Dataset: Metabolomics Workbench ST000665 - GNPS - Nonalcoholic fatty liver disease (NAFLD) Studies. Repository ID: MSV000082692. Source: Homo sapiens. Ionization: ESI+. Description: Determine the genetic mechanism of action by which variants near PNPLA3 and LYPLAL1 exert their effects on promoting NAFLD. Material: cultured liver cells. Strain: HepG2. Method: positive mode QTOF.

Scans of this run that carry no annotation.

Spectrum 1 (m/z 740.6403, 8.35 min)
# MZ,Abund
723.589,100
705.584,41
467.371,36
658.539,29
367.319,29
339.288,27
599.503,25
441.336,18
551.507,14
413.301,12
365.304,9
419.355,7
417.335,7
391.323,6
423.364,6
389.302,6
546.533,5
415.320,5
313.274,5
687.611,5
369.349,4

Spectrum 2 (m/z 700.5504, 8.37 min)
# MZ,Abund
700.559,100
429.299,72
547.469,54
617.548,18
339.292,16
353.306,12
457.335,11
119.050,5
383.334,5
683.526,4
683.604,4
401.261,4
367.325,3
369.364,3

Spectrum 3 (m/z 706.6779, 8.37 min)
# MZ,Abund
706.675,100
184.074,95
59.063,67
591.534,9
689.581,7
185.075,6
671.566,6
643.617,5
648.639,5
630.614,5
607.596,5
704.303,4
60.067,4

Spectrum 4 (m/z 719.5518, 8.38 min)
# MZ,Abund
719.554,100
578.522,13
577.523,3
604.534,3
59.064,3
184.070,2
702.594,2
659.501,1
684.590,1
603.525,1
620.596,1
341.302,1
184.085,1
604.553,1
321.206,1
195.032,1
717.357,1
659.454,1
309.308,1

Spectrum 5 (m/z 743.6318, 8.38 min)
# MZ,Abund
602.520,100
708.517,23
726.579,21
59.062,16
628.528,13
601.526,12
470.380,12
469.379,12
690.493,11
368.306,10
314.291,10
552.503,9
708.484,8
340.281,7
523.479,5
195.034,4
189.161,4

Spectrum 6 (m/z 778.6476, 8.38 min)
# MZ,Abund
778.650,100
479.372,36
603.531,13
696.560,10
505.387,7
743.621,6
184.074,6
637.596,4
577.522,3
761.639,2
654.614,2
493.391,2
637.527,2
507.405,1

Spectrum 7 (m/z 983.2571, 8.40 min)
# MZ,Abund
983.259,100
789.614,55
788.613,26
371.100,12
355.068,10
356.071,9
184.073,9
372.102,8
429.087,8
445.125,5
923.640,4
789.577,4
446.114,3
341.014,3
281.049,3
815.700,3
815.717,3
788.677,3
789.719,2
430.092,2

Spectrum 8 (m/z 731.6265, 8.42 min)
# MZ,Abund
731.627,100
59.063,18
184.074,8
714.598,2
590.521,1
729.315,1
729.286,1
695.532,1
590.599,1
185.071,1

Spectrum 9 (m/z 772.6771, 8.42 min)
# MZ,Abund
772.680,100
631.558,51
184.073,38
100.113,28
374.247,4
712.495,3
629.557,3
712.531,3
83.087,2
342.308,2
373.245,2

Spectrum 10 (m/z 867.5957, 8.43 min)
# MZ,Abund
195.037,100
184.074,38
726.637,6
116.969,6
809.602,5
768.547,5

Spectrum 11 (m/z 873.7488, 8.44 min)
# MZ,Abund
815.699,100
184.074,18
873.745,15

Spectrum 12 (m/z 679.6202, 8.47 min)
# MZ,Abund
644.567,100
662.577,32
661.628,24
340.293,16
339.289,16
380.324,13
379.320,11
327.291,8
643.621,8
328.294,7
392.323,6
354.309,6
353.304,5
313.276,5
366.309,4
391.319,4
406.342,4

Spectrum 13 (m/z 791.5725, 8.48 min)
# MZ,Abund
195.036,100
184.073,90
650.613,38
733.553,21
606.552,18
185.078,16
650.521,14
186.077,8
116.968,6
732.570,5
649.611,4

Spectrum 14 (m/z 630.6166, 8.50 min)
# MZ,Abund
630.614,100
264.269,64
612.606,18
282.280,14
252.269,8
600.605,5

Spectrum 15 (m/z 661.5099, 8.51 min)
# MZ,Abund
661.513,100
643.619,14
425.488,5
264.269,4
643.569,3
282.278,2
424.487,2
252.271,1
262.254,1
407.365,1
625.601,1
263.260,1
277.273,1
276.272,1
341.307,1
367.346,1
631.612,1
659.389,1
377.306,1
339.293,1

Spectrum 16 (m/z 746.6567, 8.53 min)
# MZ,Abund
605.550,100
184.074,72
430.335,27
552.610,8
313.273,7
369.350,6
448.349,5

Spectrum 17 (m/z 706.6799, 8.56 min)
# MZ,Abund
706.681,100
59.063,19
689.593,7
630.617,6
184.074,6
671.585,4
648.640,2
407.343,1
340.297,1
406.349,1
264.268,1
381.303,1
339.290,1

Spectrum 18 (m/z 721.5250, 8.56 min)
# MZ,Abund
604.603,100
661.508,48
622.607,33
321.214,22
264.270,12
236.237,9
586.592,8
323.227,8
184.074,7
580.530,7
377.229,6
383.282,5
339.223,4

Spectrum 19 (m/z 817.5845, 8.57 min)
# MZ,Abund
184.075,100
195.037,25
185.077,15
815.088,7
186.079,6
676.631,6
799.694,5
125.001,5

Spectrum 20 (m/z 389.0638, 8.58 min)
# MZ,Abund
195.037,100
116.969,30
371.055,20
134.979,4
389.067,4

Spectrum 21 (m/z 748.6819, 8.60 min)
# MZ,Abund
748.676,100
631.616,34
100.113,30
649.629,11
184.073,11
688.524,7
630.615,6
607.561,4
613.608,4
607.597,3
264.270,3
350.244,2
83.087,2
349.240,2
262.252,2
263.256,2
265.271,1
601.607,1
321.205,1

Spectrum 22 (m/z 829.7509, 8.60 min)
# MZ,Abund
184.074,100
688.630,29
811.699,9
827.048,5

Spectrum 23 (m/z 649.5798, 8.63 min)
# MZ,Abund
631.620,100
262.254,34
263.257,27
613.610,20
264.269,10
265.272,8
280.264,6
601.611,5
281.267,5

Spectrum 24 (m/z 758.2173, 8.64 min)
# MZ,Abund
758.222,100
281.051,19
503.108,15
429.089,9
341.018,9
355.070,7
415.038,7
184.074,5
221.085,3
299.064,2
326.969,2
147.066,2
207.032,2
295.104,1
267.000,1
359.026,1

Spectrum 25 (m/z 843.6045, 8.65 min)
# MZ,Abund
184.074,100
195.036,92
843.603,13
702.646,9
196.040,6
116.967,4

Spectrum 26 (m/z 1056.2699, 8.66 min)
# MZ,Abund
1056.274,100
371.102,20
355.069,16
445.119,14
429.088,10
341.019,5
281.048,4
519.137,3
503.107,3
267.001,2
297.081,1
603.529,1

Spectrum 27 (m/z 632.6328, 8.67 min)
# MZ,Abund
632.630,100
614.622,27
266.285,20
284.295,3
263.256,2
366.375,2
262.252,1

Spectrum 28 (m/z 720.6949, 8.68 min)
# MZ,Abund
720.695,100
59.063,13
621.629,8
184.074,6
703.611,5
423.364,5
579.535,4
685.610,4
644.642,4
605.543,3
339.289,2
420.353,2
421.359,2
633.640,1
340.297,1
338.340,1
341.296,1
657.575,1
393.332,1
278.282,1
662.635,1
100.112,1

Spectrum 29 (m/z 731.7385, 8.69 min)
# MZ,Abund
632.635,100
714.610,46
184.074,40
696.598,22
614.622,18
266.286,14
368.339,13
385.349,12
367.337,9
731.731,8
432.355,7
386.346,7
658.608,6
590.525,5
340.294,5
406.352,5
646.533,4
339.295,4

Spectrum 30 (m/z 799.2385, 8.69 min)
# MZ,Abund
411.047,100
217.019,57
605.072,31
799.244,29
184.073,18
782.585,6
657.573,5
658.582,5
739.572,4

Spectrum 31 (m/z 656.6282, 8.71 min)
# MZ,Abund
621.571,100
639.575,16
356.324,15
340.293,14
341.299,11
357.326,11
355.318,9
339.290,7
439.377,6
342.308,4
354.310,4

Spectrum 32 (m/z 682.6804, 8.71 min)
# MZ,Abund
647.584,100
682.673,100
665.588,51
619.619,24
340.293,16
59.063,15
383.339,15
382.340,14
637.627,8
354.313,8
341.297,7
381.337,7
339.289,6
369.328,6
368.325,5
328.294,5
355.317,5

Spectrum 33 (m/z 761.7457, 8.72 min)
# MZ,Abund
184.073,100
644.632,77
662.644,26
185.076,16
626.623,9
278.286,8
761.748,7
264.269,7
313.276,7
314.278,6

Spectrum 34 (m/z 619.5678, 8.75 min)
# MZ,Abund
264.269,100
265.272,78
250.253,63
601.609,59
251.256,43
282.280,14
589.613,14
283.283,13
252.267,11
268.263,9
253.270,8
238.254,7
269.267,6

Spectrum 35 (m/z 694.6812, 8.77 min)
# MZ,Abund
694.674,100
395.315,47
659.586,30
59.063,27
603.533,21
579.533,17
677.591,15
618.616,7
423.347,7
342.309,7
575.502,6
341.303,5
392.324,5
393.327,4
676.651,4
343.310,4
391.321,2
265.252,2

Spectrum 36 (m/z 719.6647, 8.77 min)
# MZ,Abund
684.599,100
702.609,92
339.289,44
420.354,44
340.292,38
419.350,31
346.317,7
345.314,6
367.320,6
368.324,5
392.321,4

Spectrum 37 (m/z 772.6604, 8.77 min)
# MZ,Abund
772.650,100
184.073,30
631.560,20
630.548,2

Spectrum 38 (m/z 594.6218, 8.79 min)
# MZ,Abund
594.613,100
576.603,22
254.284,11
340.353,7
354.366,3
268.311,3
272.295,3
240.271,3
310.306,2
59.063,2
282.318,2
322.277,2
576.661,2
326.340,2
311.319,1
312.326,1
309.280,1
559.556,1
428.331,1
203.173,1

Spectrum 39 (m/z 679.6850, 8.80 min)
# MZ,Abund
679.679,100
661.659,21
59.063,14
658.611,10
644.568,8
662.564,4
677.481,4
425.384,4
292.300,4
661.617,3
293.299,3
658.636,3
369.348,3
203.178,2
407.369,2
147.115,1
356.319,1
662.438,1
643.646,1
355.319,1
662.590,1
127.109,1

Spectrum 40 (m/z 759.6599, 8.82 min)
# MZ,Abund
184.073,100
59.063,29
185.077,15
237.083,14
523.611,10
195.034,8
238.092,6
618.623,5
371.058,5
522.612,5

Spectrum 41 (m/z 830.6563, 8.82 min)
# MZ,Abund
184.073,100
689.641,69
195.036,43
185.076,14
812.704,6

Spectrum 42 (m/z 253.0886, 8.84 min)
# MZ,Abund
195.037,100
116.969,74
59.063,42
253.091,10
134.979,7

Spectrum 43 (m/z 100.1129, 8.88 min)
# MZ,Abund
55.057,100
83.088,66
100.115,46
53.041,4

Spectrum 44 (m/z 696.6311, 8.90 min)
# MZ,Abund
696.640,100
661.602,73
633.636,27
340.294,16
679.606,15
396.355,15
397.359,11
341.295,10
339.289,10
651.648,9
369.337,8
425.381,7
395.353,7
407.367,6
368.327,6
59.063,4
367.323,4
265.271,4
264.269,3
581.539,3

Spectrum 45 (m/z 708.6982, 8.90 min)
# MZ,Abund
708.692,100
59.063,28
409.330,16
632.631,8
437.362,6
603.532,5
691.599,4
673.599,4
575.503,4
264.269,2
650.641,2
381.298,2
521.453,2
547.466,2
465.391,2
690.678,1

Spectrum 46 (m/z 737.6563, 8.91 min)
# MZ,Abund
632.631,100
650.639,31
264.268,27
638.638,21
620.629,13
614.624,9
282.279,5
602.622,4

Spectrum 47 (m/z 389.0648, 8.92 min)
# MZ,Abund
195.036,100
116.968,28
371.055,18
389.065,6
134.979,4

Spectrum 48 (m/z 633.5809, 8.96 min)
# MZ,Abund
264.269,100
265.273,81
615.627,42
282.280,18
283.282,14
603.624,13
252.269,11
253.271,9
631.606,4

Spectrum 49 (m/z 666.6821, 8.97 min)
# MZ,Abund
631.564,100
339.289,42
367.321,39
648.651,38
59.061,10
649.568,9
341.301,5
551.504,5
649.592,5
365.304,5
369.353,4

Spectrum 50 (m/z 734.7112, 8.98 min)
# MZ,Abund
734.713,100
184.073,92
699.606,19
635.652,18
463.378,18
547.474,18
717.616,17
59.062,15
491.405,10
435.348,6
185.075,5
519.439,5
437.366,5
658.650,4

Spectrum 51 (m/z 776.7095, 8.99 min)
# MZ,Abund
776.708,100
100.113,25
659.652,20
184.073,12
677.667,5
658.650,4
716.553,4
83.088,2
292.303,2
378.271,2
716.585,1
582.653,1
321.214,1
635.631,1
550.582,1
635.604,1

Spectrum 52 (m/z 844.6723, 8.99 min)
# MZ,Abund
195.037,100
184.074,30
116.968,6
632.634,5

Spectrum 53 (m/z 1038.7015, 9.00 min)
# MZ,Abund
389.066,100
371.055,72
195.036,60
844.687,44
1038.711,22

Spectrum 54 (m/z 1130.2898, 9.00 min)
# MZ,Abund
1130.293,100
371.101,16
355.072,11
445.120,10
429.087,7
341.019,3
281.051,3
503.113,2
519.143,2
266.995,2
1126.623,1
593.160,1

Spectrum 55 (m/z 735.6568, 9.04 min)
# MZ,Abund
735.647,100
184.073,18
59.063,17
636.657,9
464.382,5
548.474,4
436.350,4
602.525,3
185.077,3
410.337,3
718.610,3
463.376,3
438.367,3
635.656,3
630.555,3
435.348,3
409.333,3
437.360,3
492.413,2
520.443,2
659.595,2
547.474,2

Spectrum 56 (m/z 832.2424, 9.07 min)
# MZ,Abund
832.240,100
355.070,28
281.052,9
429.088,5
221.084,5
184.074,4
503.105,4
341.018,4
415.038,3
690.646,3
691.649,2
577.127,2
266.999,1
815.215,1

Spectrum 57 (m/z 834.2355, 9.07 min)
# MZ,Abund
834.241,100
355.070,12
357.068,8
356.071,7
281.052,4
535.437,3
563.464,3
221.085,3
283.049,2
505.108,2
431.085,2
282.052,2
549.491,2
575.501,2
341.020,2
429.089,2
579.129,2
503.108,1
417.034,1
577.515,1
547.472,1
415.037,1

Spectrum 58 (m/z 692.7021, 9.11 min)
# MZ,Abund
692.698,100
674.669,31
577.515,16
59.063,12
657.577,6
634.644,4
279.288,3
293.303,3
339.295,2
292.300,2
675.580,2
675.605,2
656.656,2
307.321,2
184.075,2
280.297,2
278.287,1
675.524,1
341.304,1
266.271,1

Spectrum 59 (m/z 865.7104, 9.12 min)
# MZ,Abund
865.710,100
576.507,24
830.730,22
548.478,14
575.502,12
547.472,8
848.743,7
806.637,6
550.493,5
574.490,3
604.539,3
682.646,3
602.524,3
549.487,3
573.487,2
603.534,1
812.719,1
578.525,1
59.063,1

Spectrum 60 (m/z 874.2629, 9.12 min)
# MZ,Abund
874.262,100
184.072,31
865.692,16
575.505,12
839.708,12
195.036,9
601.521,8
185.080,7
577.479,7
857.703,6
689.644,6
599.493,6
59.064,5
576.510,5
603.490,5
575.463,5
548.482,5
806.649,5
816.673,4
551.426,4
577.514,3
547.473,3

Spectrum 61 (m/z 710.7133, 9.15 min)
# MZ,Abund
675.616,100
710.706,83
493.422,25
439.381,19
411.366,18
465.394,15
693.626,15
521.456,14
647.652,14
410.372,14
340.293,14
59.063,11
339.290,8
665.671,6
409.370,6
467.407,6
341.297,5
423.365,5

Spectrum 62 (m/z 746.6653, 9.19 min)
# MZ,Abund
746.661,100
711.626,81
729.635,54
605.551,32
184.073,15
339.288,14
447.384,12
423.383,11
395.354,8
363.290,7
391.320,6
449.396,6
341.306,5
373.346,4
367.322,4
445.372,4
728.691,4
337.275,3

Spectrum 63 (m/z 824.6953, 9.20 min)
# MZ,Abund
824.694,100
549.488,27
577.519,23
551.500,16
184.073,12
563.503,7
551.436,6
553.447,5
807.680,5
579.488,3
789.688,3
537.487,2
565.493,2
313.272,2
535.469,2
523.467,2
533.452,2
507.437,2
764.650,1
339.289,1
683.588,1
